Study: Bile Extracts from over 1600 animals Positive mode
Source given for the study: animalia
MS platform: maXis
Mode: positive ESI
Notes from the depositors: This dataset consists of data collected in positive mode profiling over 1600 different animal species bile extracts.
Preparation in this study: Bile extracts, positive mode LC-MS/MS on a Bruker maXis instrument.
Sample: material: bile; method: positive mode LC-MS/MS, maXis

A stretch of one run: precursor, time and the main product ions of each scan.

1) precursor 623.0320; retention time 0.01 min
125.9947   5
204.9768   3
269.9406   5
287.9491   6
289.9421   7
290.9301   4
291.9426   5
311.9457   4
329.9604   4
331.9556   15
333.9505   5
349.9653   4
351.9584   9
352.9410   4
353.9551   5
373.9614   5
391.9712   3
393.9695   24
395.9666   4
413.9783   16
414.9740   3
415.9733   15
455.9877   20
457.9828   7
475.9940   22
477.9896   40
478.9919   5
539.8761   4
540.0059   100
541.0106   12
558.0182   33
559.0200   5
623.0330   87

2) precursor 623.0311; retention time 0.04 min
125.9926   4
204.9735   4
245.9368   3
269.9390   5
274.9303   3
287.9456   5
289.9446   8
290.9289   3
291.9406   4
329.9579   4
331.9534   13
333.9462   5
351.9593   9
352.9405   4
353.9551   6
373.9688   5
391.9734   3
393.9095   3
393.9673   23
395.9696   5
413.9737   15
415.9695   15
455.9887   23
457.9848   7
475.9942   22
477.9896   41
478.9823   4
540.0045   100
541.0101   11
558.0168   34
559.0161   4
623.0322   95

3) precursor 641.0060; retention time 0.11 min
376.8394   23
601.9661   28
602.0240   100
622.0153   26
638.0013   38

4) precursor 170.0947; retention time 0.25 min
95.0632   62
96.0422   8
96.0735   100
97.0440   7
97.0783   34
109.0818   32
110.0852   8
124.0891   6
125.0756   22
126.0986   6
128.0490   6
135.0629   8
152.0932   6
153.0633   6
168.1067   7

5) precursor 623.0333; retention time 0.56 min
245.9375   3
247.9338   3
269.9399   4
287.9474   6
289.9452   8
290.9299   3
291.9373   4
309.9496   3
311.9491   4
329.9608   4
331.9528   11
333.9500   4
351.9612   9
353.9558   5
373.9618   4
391.9729   3
393.9712   22
395.9647   4
413.9754   14
415.9733   13
455.9859   19
457.9835   7
475.9938   25
477.9886   39
478.9860   3
495.9953   3
540.0067   100
541.0089   13
557.9408   4
558.0167   32
559.0181   5
623.0314   100

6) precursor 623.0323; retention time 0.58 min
125.9939   4
204.9775   3
245.9373   4
269.9390   5
287.9485   6
289.9465   7
290.9295   4
291.9372   4
311.9492   3
329.9572   5
331.9529   13
333.9500   5
349.9638   3
351.9622   10
352.9423   4
353.9553   5
371.9692   5
373.9655   5
393.9718   23
395.9666   4
411.9840   4
413.9776   17
415.9704   15
455.9878   22
457.9834   7
475.9919   25
477.9894   39
478.9922   6
540.0068   100
541.0053   13
558.0164   34
559.0189   3
623.0317   90

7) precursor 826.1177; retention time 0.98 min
132.0825   3
144.0667   3
188.0717   59
189.0723   9
190.0782   8
205.0502   4
205.0825   6
205.1017   11
249.0642   6
540.0034   3
621.8218   5
621.9170   5
622.0274   100
622.9861   8
623.0270   13
624.0315   3
636.0764   3
705.6740   3

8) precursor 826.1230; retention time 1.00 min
144.0838   4
146.0596   4
188.0739   74
189.0775   5
205.0602   4
205.0982   15
206.0922   3
254.0974   2
260.0587   2
539.9995   2
540.9693   2
573.9343   2
604.0620   2
621.9258   7
622.0302   100
623.0355   12
624.0367   4
661.6542   2
682.6556   2
684.9978   3

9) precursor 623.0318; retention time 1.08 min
125.9932   5
204.9756   3
245.9380   3
247.9345   4
267.9415   3
269.9394   4
287.9467   6
289.9426   8
290.9212   4
291.9368   4
311.9437   3
329.9633   5
331.9539   12
333.9527   3
349.9664   3
351.9568   11
353.9585   5
354.9429   3
371.9623   3
373.9635   4
391.9716   3
393.9709   27
395.9673   5
413.9763   17
415.9742   17
455.9899   23
457.9879   6
475.9922   23
477.9882   41
478.9879   5
540.0063   100
541.0046   14
558.0158   34
559.0247   4
623.0314   86

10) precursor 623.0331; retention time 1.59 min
125.9963   4
245.9382   3
269.9368   4
287.9536   7
289.9432   8
290.9279   6
291.9376   4
311.9464   4
329.9577   6
331.9544   13
333.9516   4
349.9617   4
351.9605   10
352.9469   3
353.9581   5
373.9626   4
393.9714   23
395.9628   5
411.9819   3
413.9769   16
415.9716   15
455.9868   21
456.9929   3
457.9807   6
475.9946   25
477.9885   37
478.9903   5
540.0058   100
541.0065   11
558.0178   30
559.0217   5
623.0303   80

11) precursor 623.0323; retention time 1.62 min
125.9947   3
245.9385   3
269.9374   5
274.9292   3
287.9490   6
289.9402   7
290.9291   4
291.9425   4
292.9252   3
309.9545   5
329.9563   5
331.9523   11
333.9492   5
349.9665   4
351.9606   12
353.9567   6
354.9394   4
373.9634   5
391.9720   4
393.9703   27
395.9696   6
411.9769   4
413.9789   19
414.9695   4
415.9704   15
455.9858   23
457.9822   7
475.9922   23
477.9882   43
478.9885   5
539.8906   5
540.0066   100
541.0105   13
558.0164   33
559.0216   5
623.0318   96

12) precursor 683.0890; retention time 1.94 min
253.0900   4
478.0160   4
540.0158   12
622.0253   100
623.0416   13

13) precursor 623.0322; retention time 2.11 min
125.9938   4
245.9376   4
269.9382   4
274.9307   4
287.9482   8
289.9472   8
290.9284   5
291.9397   6
311.9483   4
331.9526   15
333.9530   5
349.9654   5
351.9579   11
353.9540   7
371.9695   3
373.9644   6
391.9708   3
393.9709   27
395.9671   5
411.9825   4
413.9762   16
415.9733   17
416.9675   4
455.9903   23
457.9865   6
475.9944   31
477.9905   44
478.9850   7
494.0031   4
540.0074   100
541.0078   14
558.0162   40
559.0284   4
623.0320   93

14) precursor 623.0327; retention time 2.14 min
125.9931   6
245.9364   4
247.9299   4
248.9830   4
269.9364   5
274.9332   4
287.9468   6
289.9415   8
290.9300   6
291.9396   5
311.9468   4
329.9581   6
331.9519   15
333.9489   5
349.9670   4
351.9609   11
352.9447   4
353.9511   6
371.9669   4
373.9608   6
391.9811   5
393.9706   24
395.9691   6
411.9830   4
413.9755   17
415.9728   17
455.9879   23
457.9844   6
475.9936   27
477.9903   41
478.9861   5
540.0054   100
541.0090   13
558.0184   38
559.0152   3
623.0308   88

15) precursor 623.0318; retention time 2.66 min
125.9940   4
245.9409   4
248.9834   4
267.9445   4
287.9488   4
289.9435   6
290.9204   5
291.9446   4
329.9632   4
331.9545   13
333.9527   4
349.9644   3
351.9617   8
352.9460   3
353.9564   6
373.9689   3
393.9713   23
395.9655   6
413.9769   13
415.9703   13
416.9627   3
455.9897   16
457.9817   5
475.9931   23
477.9886   40
478.9751   5
540.0049   100
541.0106   13
558.0155   33
623.0319   93

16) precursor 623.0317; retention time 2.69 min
125.9946   4
245.9393   5
269.9361   5
274.9234   4
287.9496   5
288.9308   3
289.9447   8
290.0059   4
290.9259   5
291.9420   4
311.9481   5
329.9593   4
331.9539   16
333.9513   3
349.9631   4
351.9602   9
353.9523   6
371.9719   4
373.9628   5
393.9703   25
395.9672   5
413.9770   15
414.9557   4
415.9752   18
416.9647   4
455.9874   25
457.9850   8
475.9928   25
476.9893   4
477.9890   40
478.9952   5
540.0046   100
541.0049   12
558.0174   38
559.0139   5
623.0327   85

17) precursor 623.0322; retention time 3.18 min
125.9940   3
245.9365   4
247.9359   4
248.9827   3
269.9364   6
274.9319   3
287.9483   6
289.9428   10
290.9300   6
291.9406   6
309.9548   4
329.9605   4
331.9540   14
333.9494   3
349.9601   5
351.9615   11
352.9416   3
353.9565   6
373.9559   5
391.9713   4
393.9692   22
395.9687   5
413.9751   16
415.9722   16
416.9625   3
455.9845   21
457.9863   10
475.9942   26
476.9814   4
477.9903   43
478.9868   6
540.0060   100
541.0108   14
558.0178   39
559.0096   4
623.0317   93

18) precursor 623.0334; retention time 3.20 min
125.9932   4
245.9345   3
247.9335   4
269.9383   4
274.9332   5
287.9455   6
289.9425   9
290.9330   5
291.9403   6
311.9462   5
329.9515   4
331.9534   12
333.9434   4
349.9682   5
351.9597   7
352.9444   5
353.9555   5
371.9711   4
373.9586   3
391.9714   4
393.9685   23
395.9676   5
411.9804   3
413.9749   15
414.9694   3
415.9708   17
455.9877   17
457.9831   6
475.9922   29
477.0005   3
477.9911   44
478.9874   6
540.0056   100
541.0050   11
558.0184   33
623.0336   88

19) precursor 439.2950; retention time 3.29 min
114.0678   6
116.0681   6
123.0963   6
183.0870   6
183.1121   6
183.1502   100
184.1601   20
191.1622   6
199.1869   7
211.1441   49
212.1346   6
215.1510   10
219.9947   6
269.1456   6
309.0339   7
324.1707   6
352.0932   6
411.0135   6

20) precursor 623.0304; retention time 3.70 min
204.9764   4
248.9809   3
269.9351   4
274.9338   4
287.9434   5
289.9444   7
290.9254   6
291.9373   3
311.9468   4
329.9549   4
331.9553   14
333.9457   4
349.9608   5
351.9588   12
352.9457   4
353.9532   6
371.9673   4
373.9623   5
393.9709   25
394.9722   3
395.9628   5
411.9799   4
413.9767   13
414.9624   4
415.9743   15
455.9904   22
457.9838   7
475.9920   25
477.9867   37
478.9890   5
540.0060   100
541.0082   11
558.0189   35
559.0186   5
623.0334   89

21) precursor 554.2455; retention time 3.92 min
147.9997   9
169.1274   6
199.1495   6
246.0667   6
268.1341   5
275.1983   5
318.8775   5
356.0658   5
426.1225   5
485.2565   6
534.1780   5
536.1384   7
536.2422   10
537.2331   6
554.2443   100

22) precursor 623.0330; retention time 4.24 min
125.9929   6
204.9758   4
245.9385   4
248.9822   4
269.9363   5
287.9496   5
289.9443   9
290.9265   4
291.9415   5
309.9518   4
329.9607   5
331.9539   13
333.9504   5
349.9619   4
351.9578   9
352.9431   5
353.9538   8
371.9645   4
393.9662   26
395.9631   5
413.9779   18
415.9682   18
416.9634   4
455.9844   17
457.9686   6
457.9902   7
475.9953   23
477.9084   4
477.9905   42
478.9920   6
494.0065   4
540.0062   100
541.0102   13
558.0189   31
559.0217   3
623.0334   94

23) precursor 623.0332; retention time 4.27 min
125.9946   5
204.9735   4
208.9662   3
247.9331   3
267.9436   3
269.9388   5
274.9313   3
287.9491   6
289.9431   8
290.9235   4
291.9396   4
311.9509   5
329.9566   5
331.9549   13
333.9485   4
349.9626   3
351.9614   9
353.9541   6
373.9641   5
391.9748   4
393.9712   25
395.9673   4
413.9725   13
415.9725   14
455.9819   23
457.9861   7
475.9926   25
477.9875   45
478.9907   6
540.0071   100
541.0098   13
558.0175   33
559.0168   5
623.0325   92

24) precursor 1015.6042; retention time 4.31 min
208.0714   10
337.2528   44
338.2473   6
340.1727   6
460.2433   5
462.1948   16
462.2666   100
463.2537   28
464.2762   16
478.2706   5
480.2747   32
481.2744   12
498.2845   22
500.2916   9
502.2608   5
516.2639   16
518.2985   6
560.2687   11
609.1719   5
711.2784   6

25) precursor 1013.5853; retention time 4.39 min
126.0250   3
135.1205   2
148.0098   11
201.1649   3
208.0676   3
337.2498   10
338.2524   4
355.2593   9
358.2050   3
460.2417   6
462.1553   3
462.2662   25
463.2629   10
464.2408   4
478.2612   3
480.2778   100
481.2839   38
482.2738   5
496.2573   2
498.2866   58
499.2292   4
499.2840   14
500.2886   6
502.2519   5
515.3066   6
516.3114   6
520.2750   85
521.2759   16
522.2653   5
538.2449   3
542.2584   6
751.0739   2
995.5849   7
996.5703   4

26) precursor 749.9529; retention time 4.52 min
201.1645   2
208.0658   2
339.2676   4
464.2812   100
465.2852   32
466.2829   10
482.2922   12
483.2952   4
500.3026   2

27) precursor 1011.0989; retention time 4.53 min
464.2832   100
465.2845   28
466.2870   7
482.2939   42
483.2946   12
484.2950   4
486.2606   4
500.3001   15
501.3076   3
504.2749   10
505.2791   3
522.2856   94
523.2896   29
524.2877   9
999.6040   8
1000.6074   6
1001.6008   2

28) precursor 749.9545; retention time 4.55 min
201.1658   2
339.2664   4
464.2807   100
465.2852   31
466.2845   10
467.2851   2
482.2916   12
483.2973   4

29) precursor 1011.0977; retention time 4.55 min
464.2828   100
465.2819   29
466.2823   9
467.2791   2
482.2932   38
483.2964   13
484.2936   4
486.2673   4
500.3018   15
501.3044   3
504.2750   11
505.2847   4
522.2841   82
523.2875   36
524.2915   9
525.2912   3
999.6090   9
1000.6079   5
1001.6158   2

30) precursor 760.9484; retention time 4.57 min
148.0062   3
201.1682   2
208.0665   2
339.2707   2
464.2818   100
465.2856   29
466.2842   10
467.2907   3
482.2926   14
483.2944   5
486.2027   2
486.2633   26
487.2689   9
488.2642   4
500.3036   2
504.2738   26
505.2816   8
522.2839   62
523.2889   21
524.2863   4

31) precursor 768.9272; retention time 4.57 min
201.1646   5
208.0678   4
288.1328   2
321.2587   2
339.2749   4
340.2716   2
382.2028   3
464.1694   3
464.2796   100
465.2834   33
466.2840   8
482.2826   6
502.1818   3
502.2343   10
503.2274   2
504.2343   3
504.2739   3
520.2263   2
522.2832   10
523.2860   2

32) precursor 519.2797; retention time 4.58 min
126.0258   12
147.1209   3
148.0067   39
149.1335   7
161.1343   6
163.1495   4
175.1221   3
175.1513   9
177.1302   3
185.1363   3
189.1671   6
201.1622   18
208.0669   12
215.1813   7
229.1646   5
229.1956   3
243.2162   3
257.1944   3
274.1114   3
288.1253   3
302.1353   6
321.2589   7
339.2697   21
340.2727   7
361.2331   3
361.2491   3
382.2056   4
464.2815   100
465.2840   35
466.2809   11
467.2854   4
486.2643   72
487.2734   6
502.2271   50
503.2328   16
504.2687   17

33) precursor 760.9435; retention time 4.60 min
148.0054   3
339.2708   4
464.2805   100
465.2857   31
466.2838   10
482.2882   13
483.3025   6
486.2607   24
487.2675   8
488.2665   3
500.3094   3
504.2748   30
505.2776   8
506.2690   3
522.2855   66
523.2911   16
524.2912   5

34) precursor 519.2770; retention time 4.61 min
126.0233   13
135.1200   3
147.1170   3
148.0061   46
149.1350   5
161.1382   8
175.1511   11
177.1337   5
189.1322   3
189.1618   5
199.1531   3
201.1654   21
208.0659   12
215.1819   14
229.1593   4
288.1235   6
302.1442   10
314.1391   3
316.1624   3
321.2520   6
339.2682   22
340.2656   4
342.1723   5
354.1682   5
356.1884   4
370.1006   3
382.2103   4
464.1807   3
464.2818   100
465.2832   39
466.2815   13
486.2597   74
487.2646   5
502.2293   52
503.2329   15
504.2754   17

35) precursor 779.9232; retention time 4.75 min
126.0275   3
145.0532   3
184.0712   3
189.1594   5
201.1568   6
215.1609   4
225.1642   3
315.1237   3
339.2669   8
382.2042   4
464.1833   4
464.2854   100
465.2805   29
466.2872   9
467.2752   4
482.2948   10
483.2974   6
486.2064   4
486.2611   21
487.2734   6
488.2648   5
502.2415   8
503.2158   4
504.2216   4
504.2611   15
505.2832   8
506.2820   3
518.2147   5
520.1913   5
522.2812   33
523.1573   4
523.2854   14
524.2360   4
524.3019   3
538.2609   4
544.2623   15

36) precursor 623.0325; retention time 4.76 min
125.9934   5
204.9750   4
269.9391   5
287.9456   4
289.9413   7
290.9258   5
291.9372   4
311.9494   5
329.9575   3
331.9539   13
333.9520   4
351.9612   8
352.9396   4
353.9562   5
373.9648   4
393.9719   22
395.9684   5
413.9761   15
415.9698   14
416.9578   3
455.9886   23
457.9839   5
475.9932   25
477.9884   39
478.9852   6
540.0056   100
541.0071   12
558.0178   36
559.0168   5
623.0327   86

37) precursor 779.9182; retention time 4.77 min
148.0121   5
169.0660   4
215.1802   5
339.2636   7
340.2809   4
355.0872   4
383.2391   4
384.2457   4
464.2824   100
465.2844   36
466.2718   7
482.2832   11
486.2692   13
487.2399   4
487.2755   7
504.1288   5
504.2809   9
504.3503   4
505.2764   9
518.1761   4
522.2874   39
523.2828   11
535.2265   4
537.2134   4
544.2192   7
544.2672   11
622.0007   6
632.7143   5

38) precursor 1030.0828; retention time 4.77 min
398.2469   3
417.3451   3
464.2033   10
464.2812   100
465.2835   28
466.2832   7
482.2957   32
483.2928   17
486.2621   5
487.2642   4
490.3896   4
500.3070   11
504.2700   14
506.2902   4
518.1808   4
522.0989   5
522.2871   54
523.1852   5
523.2953   18
524.3039   5
538.2787   4
544.2714   14
545.2723   5
966.4876   5
1001.5255   4
1001.5681   4
1019.5598   3

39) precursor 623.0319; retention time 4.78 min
125.9955   4
269.9384   3
287.9458   5
289.9430   9
290.9272   6
291.9432   5
309.9542   3
311.9492   3
329.9568   5
331.9534   11
333.9498   5
349.9604   4
351.9609   9
352.9404   4
353.9565   5
371.9672   4
373.9631   4
391.9760   3
393.9710   26
395.9691   4
411.9795   3
413.9745   15
415.9720   15
455.9864   22
457.9823   5
475.9958   23
477.9895   46
478.9879   6
540.0066   100
541.0091   14
558.0138   33
559.0245   5
623.0327   83

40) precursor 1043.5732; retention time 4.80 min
337.1542   4
464.2833   39
465.2465   5
465.2771   13
482.2842   13
486.2382   5
500.3114   9
501.3084   6
504.2080   6
504.2592   12
505.2518   6
522.2841   71
523.2845   27
524.2546   9
524.3000   8
525.2725   4
538.0483   5
544.0745   4
544.2656   100
545.2748   25
546.2713   12
967.4838   8
967.5227   11
968.5493   6
984.4634   5
985.5031   5
1005.5380   4
1020.4761   4
1023.5376   11
1024.4995   5
1025.4860   5
1026.5701   4
1029.0602   4
1039.5789   4
1040.5756   6
1043.5757   9
